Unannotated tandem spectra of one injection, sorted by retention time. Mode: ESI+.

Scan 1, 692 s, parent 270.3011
minor, below 5% | 83.0539, 100.0449, 142.1305, 185.1926, 187.2030, 191.1634, 230.1194, 254.2304, 268.2476
moderate, 5-25% | 184.1867, 226.2370
major, above 25% of base peak | 186.2007, 270.3018

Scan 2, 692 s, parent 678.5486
minor, below 5% | 359.3040, 360.3127, 424.3023, 616.5544, 675.5190, 676.5307
moderate, 5-25% | 358.2991, 423.3051, 615.5518
major, above 25% of base peak | 422.3007, 614.5473, 678.5482

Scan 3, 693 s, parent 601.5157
minor, below 5% | 157.0764, 173.1103, 181.0609, 197.0581, 224.1041, 237.0935, 344.2511, 347.2747, 598.3965, 598.5143, 599.3160, 599.3753
moderate, 5-25% | 346.2733, 599.5059
major, above 25% of base peak | 345.2659, 601.5167

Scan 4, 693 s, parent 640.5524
minor, below 5% | 95.0517, 144.0762, 181.0605, 195.1563, 267.2531, 285.2674, 356.2721, 526.4750, 638.6007
moderate, 5-25% | 84.9945, 112.0470, 177.1440, 234.0927, 283.2505, 297.1940, 311.2818
major, above 25% of base peak | 638.5370, 640.5495

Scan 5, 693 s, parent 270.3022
minor, below 5% | 102.0957, 184.1855, 187.2013, 204.0398, 226.1964, 227.2390, 230.1210, 268.2498
moderate, 5-25% | 226.2339
major, above 25% of base peak | 186.2009, 270.3000

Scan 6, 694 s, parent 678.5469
minor, below 5% | 165.0704, 359.3024, 360.3127, 424.3040, 616.5563, 675.5313, 676.5521
moderate, 5-25% | 358.2985, 423.3041, 615.5504
major, above 25% of base peak | 422.3002, 614.5456, 678.5469

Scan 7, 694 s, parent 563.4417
minor, below 5% | 93.0375, 107.0549, 121.0734, 147.0905, 149.0704, 159.0931, 285.2097, 305.2548, 310.3022, 332.2811, 561.3414, 561.3954
moderate, 5-25% | 304.2495, 307.1921, 309.2070, 560.5064, 561.5005
major, above 25% of base peak | 563.4404

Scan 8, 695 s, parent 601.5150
minor, below 5% | 123.0128, 133.0737, 181.0621, 188.1321, 219.0798, 224.1057, 226.9327, 253.1282, 363.2683, 369.1952, 541.4680, 598.3224, 598.4791, 598.5302
moderate, 5-25% | 346.2717, 599.5059
major, above 25% of base peak | 345.2667, 601.5146

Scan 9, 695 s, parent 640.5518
minor, below 5% | 151.1208, 170.0980, 177.1410, 195.1550, 261.0951, 267.2535, 285.2646, 295.1855, 298.1972, 312.2845
moderate, 5-25% | 84.9942, 112.0458, 283.2490, 311.2834, 637.5176
major, above 25% of base peak | 297.1935, 638.5346, 640.5497

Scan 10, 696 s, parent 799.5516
minor, below 5% | 469.3578
moderate, 5-25% | 104.0763, 202.0402, 337.1662, 338.1758, 353.1623, 356.1820, 425.3338, 454.3633, 468.3504, 533.2475, 534.2527, 796.5742, 797.5807
major, above 25% of base peak | 355.1799, 452.3567, 453.3596, 799.5505

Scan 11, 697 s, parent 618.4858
minor, below 5% | 123.0132, 455.9913
moderate, 5-25% | 211.0907, 393.9692, 475.9834, 477.9861, 540.0055, 558.0118, 615.5198, 615.5805, 616.5452, 616.5814
major, above 25% of base peak | 210.0907, 618.4847

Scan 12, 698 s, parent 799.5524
minor, below 5% | 189.0323, 425.3298, 485.3591
moderate, 5-25% | 104.0758, 132.0755, 202.0396, 338.1734, 339.1495, 353.1654, 356.1812, 468.3476, 533.2448, 796.5699, 797.5835
major, above 25% of base peak | 355.1786, 452.3566, 453.3611, 799.5509

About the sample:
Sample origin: Sarcophyton glaucum
Mass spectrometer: maXis
Preparation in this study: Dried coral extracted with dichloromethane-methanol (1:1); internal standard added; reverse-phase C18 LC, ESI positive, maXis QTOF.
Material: soft coral tissue, dried
Extract: dichloromethane-methanol (1:1)
Genotype: clade D
Latitude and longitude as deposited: 7.27 N, 134.53 E
Method: C18 reverse phase, ESI positive, maXis
Dataset: Sarcophyton coral samples from Palau
